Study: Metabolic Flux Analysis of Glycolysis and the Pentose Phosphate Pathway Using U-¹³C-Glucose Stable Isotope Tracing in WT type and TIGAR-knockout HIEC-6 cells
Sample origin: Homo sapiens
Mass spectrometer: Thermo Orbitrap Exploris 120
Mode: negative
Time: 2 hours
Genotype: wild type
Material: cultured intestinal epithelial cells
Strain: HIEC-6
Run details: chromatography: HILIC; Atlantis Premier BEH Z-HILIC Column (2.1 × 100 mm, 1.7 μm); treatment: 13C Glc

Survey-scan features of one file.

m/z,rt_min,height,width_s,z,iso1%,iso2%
130.0874,2.91,7.8e5,15,-,-,-
160.9359,2.91,4.8e5,1,-,-,-
113.0244,2.91,3.2e5,4,-,-,-
373.1254,2.91,2.1e5,4,-,-,-
161.0455,2.91,2.3e5,5,-,-,-
85.0295,2.91,1.9e5,7,-,-,-
160.9355,2.92,5.5e5,1,-,-,-
114.9341,2.92,2.0e5,11,-,-,-
116.0353,2.95,4.7e5,6,-,-,-
168.9894,2.96,4.0e5,4,-,-,-
143.9914,2.98,1.9e5,7,-,-,-
168.8363,2.99,4.3e5,14,-,-,-
160.9357,2.99,6.9e5,2,-,-,-
170.8332,2.99,6.4e5,6,1,6,-
160.9355,3.00,8.0e5,2,-,-,-
191.9838,3.00,5.6e5,14,-,-,-
267.0656,3.01,3.5e5,5,1,11,-
85.0043,3.01,3.6e5,8,-,-,-
114.9493,3.01,2.6e5,9,-,-,-
114.9341,3.01,1.9e5,2,-,-,-
146.9660,3.02,5.1e5,9,-,-,-
159.9392,3.02,4.2e5,13,1,7,-
144.0666,3.02,2.9e5,3,1,9,-
298.1296,3.02,1.9e5,6,1,19,-
432.0922,3.02,1.9e5,5,-,-,-
168.9894,3.03,4.6e5,4,-,-,-
268.9871,3.03,4.0e5,5,-,-,-
233.0104,3.03,3.3e5,5,1,13,-
289.0704,3.03,2.9e5,4,-,-,-
274.0609,3.03,2.2e5,5,-,-,-
234.0081,3.03,2.0e5,5,-,-,-
271.9615,3.03,1.9e5,4,-,-,-
244.9426,3.03,1.1e6,5,1,7,64
232.0125,3.03,4.3e5,6,-,-,-
251.0707,3.03,4.3e5,2,1,10,-
255.1326,3.03,3.9e5,4,-,-,-
139.9846,3.03,2.5e5,2,-,-,-
350.0893,3.03,1.2e6,4,1,14,-
293.0316,3.03,1.1e6,6,1,11,-
160.9355,3.03,8.0e5,5,-,-,-
208.9659,3.03,3.6e5,4,-,-,-
349.0914,3.03,2.9e5,4,-,-,-
160.0615,3.03,2.7e5,2,-,-,-
100.9336,3.03,2.6e5,3,-,-,-
201.0493,3.03,2.1e5,5,-,-,-
226.9765,3.03,1.9e5,4,-,-,-
326.0450,3.04,5.9e5,4,1,9,35
251.0209,3.04,4.2e5,5,-,-,-
292.0337,3.04,3.7e5,6,1,13,-
114.9493,3.04,2.9e5,6,-,-,-
198.0748,3.04,8.5e5,6,1,11,-
117.0751,3.05,6.8e5,4,-,-,-
136.8917,3.05,4.6e5,4,-,-,-
100.9336,3.05,2.5e5,3,-,-,-
191.9838,3.06,5.1e5,2,-,-,-
170.9969,3.07,4.2e5,1,-,-,-
165.8373,3.08,3.1e5,6,-,-,-
160.9359,3.09,6.6e5,1,-,-,-
168.9894,3.09,4.9e5,4,-,-,-
146.9659,3.09,3.7e5,1,-,-,-
191.9838,3.11,4.7e5,2,-,-,-
251.0707,3.11,3.2e5,4,1,12,-
165.8373,3.11,3.8e5,2,-,-,-
163.8403,3.12,4.0e5,8,-,-,-
117.9287,3.12,4.9e5,1,-,-,-
159.9392,3.12,3.5e5,2,-,-,-
168.9894,3.13,5.1e5,3,-,-,-
135.8948,3.13,3.9e5,4,-,-,-
238.9128,3.13,2.1e5,11,-,-,-
304.9790,3.13,1.9e5,4,-,-,-
467.0429,3.13,1.9e5,2,-,-,-
146.9660,3.13,4.3e5,3,-,-,-
119.9470,3.13,2.3e5,3,-,-,-
187.8848,3.13,2.0e5,7,-,-,-
117.9287,3.14,9.2e5,1,1,8,-
191.9838,3.14,5.3e5,1,-,-,-
189.0405,3.14,3.6e5,2,-,-,-
92.9280,3.14,1.9e5,4,-,-,-
154.9474,3.14,1.1e6,1,-,-,-
196.9943,3.14,8.5e5,1,-,-,-
172.9579,3.14,7.5e5,1,-,-,-
314.9302,3.14,6.1e5,1,-,-,-
216.8538,3.14,5.7e5,4,-,-,-
161.9136,3.14,5.5e5,2,-,-,-
272.8832,3.14,4.9e5,1,-,-,-
178.9838,3.14,4.2e5,1,-,-,-
114.9341,3.14,4.0e5,6,-,-,-
232.9247,3.14,3.6e5,1,-,-,-
221.0307,3.14,3.0e5,1,-,-,-
118.9269,3.14,2.7e5,2,-,-,-
253.0595,3.14,2.7e5,1,-,-,-
181.0289,3.14,2.1e5,1,-,-,-
226.0486,3.14,2.0e5,1,-,-,-
157.0134,3.14,2.0e5,1,-,-,-
124.9840,3.14,1.9e5,1,-,-,-
184.0323,3.14,1.9e5,1,-,-,-
112.9856,3.15,2.2e5,2,-,-,-
134.8947,3.17,1.8e6,7,-,-,-
160.9355,3.17,8.3e5,2,-,-,-
136.8917,3.17,6.0e5,5,-,-,-
159.9392,3.17,4.2e5,12,-,-,-
165.8373,3.17,2.4e5,7,-,-,-
191.9838,3.17,6.2e5,2,-,-,-
114.9493,3.17,2.9e5,7,-,-,-
142.9250,3.17,1.8e5,8,-,-,-
130.0874,3.18,5.7e5,2,-,-,-
170.8332,3.18,6.8e5,4,-,-,-
146.9660,3.18,3.6e5,2,-,-,-
298.9977,3.18,2.9e5,2,1,10,-
155.0826,3.18,2.2e5,3,-,-,-
191.9838,3.19,6.7e5,3,-,-,-
217.0030,3.19,1.5e6,14,-,-,-
85.0043,3.20,3.8e5,13,-,-,-
218.9583,3.20,2.9e5,30,-,-,-
168.9894,3.21,4.5e5,6,-,-,-
242.9269,3.22,1.4e6,4,1,7,61
130.0874,3.22,5.3e5,3,-,-,-
266.9714,3.22,3.6e5,5,-,-,-
322.0137,3.22,3.6e5,2,1,11,29
196.0591,3.22,3.1e5,4,-,-,-
206.9503,3.22,2.4e5,4,-,-,-
249.0053,3.22,2.2e5,5,-,-,-
201.0255,3.22,7.0e5,9,-,-,-
160.9355,3.22,6.6e5,5,-,-,-
291.0159,3.22,6.4e5,5,-,-,-
346.0580,3.22,4.0e5,2,1,16,-
290.0181,3.22,2.6e5,5,-,-,-
119.0350,3.22,4.2e5,2,-,-,-
180.0665,3.22,2.5e5,1,-,-,-
130.0874,3.23,5.5e5,3,-,-,-
136.8917,3.23,4.9e5,6,-,-,-
236.9768,3.23,3.7e5,51,-,-,-
191.9838,3.24,6.6e5,2,-,-,-
170.8332,3.24,6.2e5,1,1,6,-
189.0404,3.24,5.1e5,1,-,-,-
229.1346,3.25,1.0e6,7,1,17,-
181.0718,3.25,4.0e5,2,-,-,-
329.0942,3.25,2.1e5,7,1,20,-
189.0405,3.26,1.4e6,2,1,7,-
116.0717,3.26,7.1e5,2,-,-,-
129.0194,3.26,3.3e5,2,-,-,-
273.1245,3.26,3.2e5,4,-,-,-
379.0082,3.27,3.8e5,5,-,-,-
181.0288,3.27,3.4e5,2,-,-,-
206.0492,3.27,4.3e5,3,1,10,17
589.0933,3.27,2.4e5,2,1,25,-
152.0023,3.27,2.4e5,2,-,-,-
262.0697,3.27,7.6e5,4,1,12,-
202.0485,3.27,6.6e5,3,1,12,-
119.0502,3.27,3.4e5,3,-,-,-
356.0286,3.27,3.3e5,4,-,-,-
93.0346,3.27,2.3e5,3,-,-,-
218.0225,3.27,2.0e5,4,-,-,-
315.9305,3.27,1.9e5,3,-,-,-
308.9376,3.28,1.3e6,3,1,10,68
163.0401,3.28,9.5e5,2,1,13,-
265.0442,3.28,7.1e5,2,1,11,-
146.9660,3.28,4.6e5,8,-,-,-
454.0346,3.28,4.6e5,2,1,20,32
195.9058,3.28,4.0e5,11,1,12,-
405.1044,3.28,3.7e5,3,1,22,-
284.0517,3.28,3.1e5,5,-,-,-
378.0105,3.28,2.9e5,5,-,-,-
478.0792,3.28,2.5e5,3,1,21,-
238.9128,3.28,2.5e5,10,-,-,-
399.0963,3.28,2.4e5,3,1,20,-
313.9336,3.28,1.9e5,3,-,-,-
500.0609,3.28,1.9e5,3,1,22,-
383.1224,3.28,1.0e6,2,1,19,-
217.9915,3.28,6.6e5,3,1,8,-
357.0263,3.28,5.5e5,4,1,14,-
130.0874,3.28,4.9e5,1,-,-,-
296.0075,3.28,4.4e5,4,-,-,-
238.0252,3.28,4.0e5,4,1,11,36
417.0602,3.28,3.2e5,3,1,17,40
121.0295,3.28,2.7e5,4,1,9,-
249.9813,3.28,2.5e5,3,-,-,-
335.9566,3.28,2.1e5,4,-,-,-
265.0500,3.29,3.3e5,4,1,9,-
115.9207,3.29,1.9e5,4,-,-,-
146.0459,3.30,4.6e5,4,1,10,-
100.9336,3.30,3.1e5,2,-,-,-
116.0717,3.30,5.8e5,4,-,-,-
102.0197,3.30,2.9e5,5,-,-,-
236.9528,3.30,2.0e5,11,-,-,-
202.0486,3.31,5.0e5,2,-,-,-
191.9838,3.31,5.4e5,1,-,-,-
170.8332,3.31,4.6e5,2,-,-,-
160.9360,3.32,3.9e5,2,-,-,-
130.0874,3.32,4.9e5,1,-,-,-
168.9893,3.32,3.6e5,2,-,-,-
201.0255,3.33,6.9e5,5,-,-,-
236.9713,3.33,1.6e6,33,1,6,16
114.9493,3.33,2.8e5,3,-,-,-
377.1568,3.34,1.1e6,2,1,6,-
371.1366,3.34,6.5e5,2,1,13,-
219.0455,3.34,4.5e5,3,-,-,-
383.1769,3.34,3.7e5,2,-,-,-
287.0172,3.34,2.8e5,2,1,13,-
376.1604,3.34,2.4e5,2,-,-,-
297.0126,3.34,1.9e5,2,-,-,-
191.9838,3.34,6.3e5,3,-,-,-
280.9971,3.34,4.0e5,2,-,-,-
317.9768,3.34,2.4e5,3,-,-,-
298.0105,3.34,2.3e5,2,-,-,-
186.0885,3.34,2.1e5,2,-,-,-
190.9860,3.35,2.8e5,30,-,-,-
146.8634,3.36,5.9e5,1,-,-,-
92.9280,3.36,5.5e5,1,-,-,-
211.9292,3.36,5.3e5,2,-,-,-
174.8290,3.36,5.2e5,1,-,-,-
187.8848,3.36,3.1e5,1,-,-,-
210.9314,3.36,2.0e5,3,-,-,-
308.9376,3.36,1.9e5,1,-,-,-
189.8817,3.36,1.9e5,1,-,-,-
155.8656,3.36,1.0e6,1,-,-,-
94.9250,3.36,4.3e5,1,-,-,-
174.8272,3.36,1.9e5,2,-,-,-
285.0455,3.36,1.8e6,1,-,-,-
225.0656,3.36,1.4e6,1,-,-,-
291.0656,3.36,1.3e6,1,-,-,-
276.9316,3.36,1.2e6,1,-,-,-
180.8596,3.36,6.4e5,1,-,-,-
267.0349,3.36,6.3e5,1,-,-,-
146.8668,3.36,6.1e5,1,-,-,-
302.0517,3.36,6.1e5,1,-,-,-
238.9129,3.36,5.1e5,1,-,-,-
258.9211,3.36,4.9e5,1,-,-,-
138.8901,3.36,4.9e5,1,-,-,-
174.8609,3.36,4.4e5,1,-,-,-
284.0494,3.36,4.4e5,1,-,-,-
177.8599,3.36,4.2e5,1,-,-,-
213.0882,3.36,3.6e5,1,-,-,-
199.0724,3.36,3.1e5,1,-,-,-
240.0514,3.36,2.9e5,1,-,-,-
271.0927,3.36,2.4e5,1,-,-,-
179.8600,3.36,2.2e5,1,-,-,-
222.0652,3.36,2.1e5,1,-,-,-
217.8538,3.36,2.0e5,1,-,-,-
320.0625,3.36,2.0e5,1,-,-,-
176.8589,3.36,1.9e5,1,-,-,-
221.0529,3.37,1.5e6,1,-,-,-
130.8892,3.37,1.4e6,1,-,-,-
96.9696,3.37,1.2e6,1,-,-,-
198.9543,3.37,1.1e6,1,-,-,-
201.0710,3.37,9.4e5,1,1,21,15
78.9590,3.37,8.1e5,1,-,-,-
132.8863,3.37,5.4e5,1,-,-,-
144.8697,3.37,5.2e5,1,-,-,-
195.0436,3.37,4.3e5,1,-,-,-
207.0681,3.37,3.7e5,1,-,-,-
837.3396,3.37,3.6e5,3,-,-,-
197.9579,3.37,3.1e5,1,-,-,-
182.8617,3.37,2.5e5,1,-,-,-
127.8736,3.37,2.3e5,1,-,-,-
154.9474,3.37,1.9e5,1,-,-,-
89.0244,3.37,1.4e6,2,-,-,-
142.9729,3.38,3.4e5,2,-,-,-
223.0499,3.38,8.0e5,2,-,-,-
195.9761,3.39,3.3e5,8,-,-,-
162.8394,3.39,8.8e5,3,-,-,-
160.8424,3.40,8.2e5,1,-,-,-
136.8632,3.40,2.0e5,1,-,-,-
89.0244,3.41,1.5e6,2,-,-,-
160.8420,3.41,1.1e6,10,-,-,-
162.8394,3.41,9.7e5,1,-,-,-
222.0466,3.42,2.2e5,11,-,-,-
220.0495,3.42,7.0e5,5,-,-,-
379.1455,3.42,2.1e5,4,-,-,-
162.8394,3.43,1.0e6,1,-,-,-
373.1254,3.43,7.1e5,8,-,-,-
142.9729,3.43,3.9e5,7,-,-,-
70.9461,3.43,2.7e5,11,-,-,-
372.1290,3.43,2.0e5,8,-,-,-
367.1053,3.43,6.5e5,8,1,20,-
840.0030,3.43,2.2e5,3,1,37,-
218.0332,3.44,5.3e5,9,-,-,-
92.9280,3.44,1.3e6,4,-,-,-
137.8919,3.44,1.0e6,2,-,-,-
694.6663,3.44,2.0e5,3,-,-,-
158.9391,3.45,1.3e6,3,-,-,-
140.9759,3.45,4.2e5,9,-,-,-
87.9726,3.45,2.1e5,6,-,-,-
134.8662,3.45,5.4e5,8,-,-,-
136.8632,3.45,4.7e5,2,-,-,-
695.9983,3.45,2.6e5,7,-,-,-
193.9791,3.45,2.6e5,9,-,-,-
162.8392,3.45,8.5e5,3,-,-,-
118.9926,3.45,3.3e5,11,-,-,-
696.6639,3.45,2.0e5,2,-,-,-
218.1034,3.46,2.7e5,2,-,-,-
163.8355,3.46,2.0e5,4,-,-,-
132.8679,3.46,1.7e6,8,-,-,-
82.9541,3.46,5.2e5,4,-,-,-
839.3374,3.46,2.7e5,2,-,-,-
92.9280,3.47,1.6e6,1,-,-,-
74.0247,3.47,3.6e5,4,-,-,-
101.9242,3.47,2.6e5,6,-,-,-
72.9431,3.47,2.0e5,11,-,-,-
97.9313,3.47,4.5e5,5,-,-,-
130.0510,3.47,2.0e5,5,-,-,-
100.9259,3.48,7.9e5,7,-,-,-
136.8632,3.48,4.9e5,3,-,-,-
694.0010,3.48,2.8e5,2,-,-,-
944.5117,3.48,2.1e5,2,-,-,-
837.0083,3.48,1.9e5,4,-,-,-
178.8586,3.48,2.0e5,3,-,-,-
117.0194,3.49,1.1e6,7,-,-,-
98.0247,3.49,4.6e5,3,-,-,-
183.0663,3.49,3.3e5,7,-,-,-
105.0193,3.49,3.0e5,4,-,-,-
111.0200,3.49,2.4e5,14,-,-,-
133.0521,3.49,2.3e5,2,-,-,-
84.9512,3.49,2.3e5,8,-,-,-
145.0619,3.49,2.1e5,2,-,-,-
288.0536,3.49,2.0e5,4,-,-,-
192.0336,3.49,6.1e5,3,-,-,-
75.0087,3.49,3.0e5,7,-,-,-
240.0513,3.49,2.8e5,6,-,-,-
840.0031,3.49,2.4e5,2,-,-,-
84.9906,3.49,2.1e5,5,-,-,-
132.0487,3.50,2.8e5,4,-,-,-
944.0121,3.50,2.4e5,4,-,-,-
187.0976,3.50,2.1e5,5,-,-,-
319.0065,3.50,7.6e5,5,-,-,-
165.8323,3.50,3.3e5,4,-,-,-
320.0624,3.50,2.8e5,5,-,-,-
82.0298,3.50,2.8e5,7,-,-,-
172.8301,3.50,2.6e5,1,-,-,-
145.0507,3.50,2.6e5,7,-,-,-
94.9251,3.50,1.3e6,8,-,-,-
142.0509,3.50,6.1e5,5,-,-,-
84.0455,3.50,4.9e5,4,-,-,-
302.0518,3.50,4.8e5,8,-,-,-
118.8997,3.50,3.4e5,5,-,-,-
265.0192,3.50,2.1e5,4,-,-,-
201.0709,3.51,9.1e5,7,-,-,-
73.0295,3.51,5.7e5,8,-,-,-
321.0036,3.51,3.4e5,5,-,-,-
318.9798,3.51,2.8e5,6,-,-,-
236.7994,3.51,2.6e5,5,-,-,-
131.0454,3.51,2.6e5,2,-,-,-
318.0102,3.51,2.5e5,5,-,-,-
112.9993,3.51,2.4e5,11,-,-,-
221.9580,3.51,2.2e5,2,-,-,-
282.0334,3.51,2.2e5,4,-,-,-
234.8023,3.51,2.1e5,4,-,-,-
227.9606,3.51,1.7e6,3,-,-,-
78.9590,3.51,9.0e5,6,-,-,-
82.9541,3.51,6.1e5,4,-,-,-
209.9500,3.51,5.8e5,2,-,-,-
325.0267,3.51,5.5e5,4,-,-,-
278.9813,3.51,4.2e5,6,-,-,-
199.0724,3.51,3.1e5,5,-,-,-
203.0866,3.52,1.8e6,7,-,-,-
170.8293,3.52,1.3e6,6,-,-,-
168.9893,3.52,9.2e5,10,-,-,-
96.9696,3.52,9.1e5,7,-,-,-
220.0930,3.52,9.0e5,2,-,-,-
74.0247,3.52,5.7e5,4,-,-,-
289.0500,3.52,5.5e5,6,-,-,-
98.0247,3.52,4.8e5,6,-,-,-
80.9652,3.52,4.0e5,3,-,-,-
170.8333,3.52,3.8e5,4,-,-,-
285.0015,3.52,3.0e5,4,-,-,-
226.0833,3.52,2.4e5,3,-,-,-
218.1034,3.52,2.3e5,4,-,-,-
176.8952,3.52,2.1e5,3,-,-,-
327.0237,3.52,2.0e5,4,-,-,-
154.8688,3.52,2.0e5,4,-,-,-
228.9607,3.52,1.9e5,4,-,-,-
217.0830,3.52,1.2e6,2,-,-,-
138.8900,3.52,1.2e6,3,-,-,-
283.0298,3.52,9.1e5,6,-,-,-
136.8632,3.52,3.8e5,3,-,-,-
195.9058,3.52,3.1e5,2,-,-,-
164.0717,3.52,2.8e5,5,-,-,-
96.9221,3.52,2.7e5,7,-,-,-
276.9317,3.52,2.5e5,2,-,-,-
304.9778,3.52,2.4e5,3,-,-,-
100.9336,3.52,2.1e5,4,-,-,-
198.0884,3.52,2.0e5,2,-,-,-
129.8704,3.52,1.9e5,7,-,-,-
116.0353,3.53,7.2e5,8,-,-,-
203.0822,3.53,4.7e5,6,-,-,-
178.8586,3.53,3.2e5,3,-,-,-
114.9198,3.53,2.3e5,12,-,-,-
607.1006,3.53,2.0e5,4,-,-,-
146.0459,3.53,5.3e5,2,-,-,-
158.0823,3.53,2.3e5,9,-,-,-
176.8591,3.53,1.8e5,5,-,-,-
194.9058,3.54,1.5e6,5,-,-,-
217.8539,3.54,8.9e5,4,-,-,-
170.8322,3.54,5.5e5,5,-,-,-
214.8593,3.54,4.2e5,4,-,-,-
702.3597,3.54,4.0e5,3,-,-,-
156.9446,3.54,3.5e5,6,-,-,-
198.9544,3.54,3.3e5,4,-,-,-
238.9128,3.54,3.3e5,4,-,-,-
202.0743,3.54,2.8e5,5,-,-,-
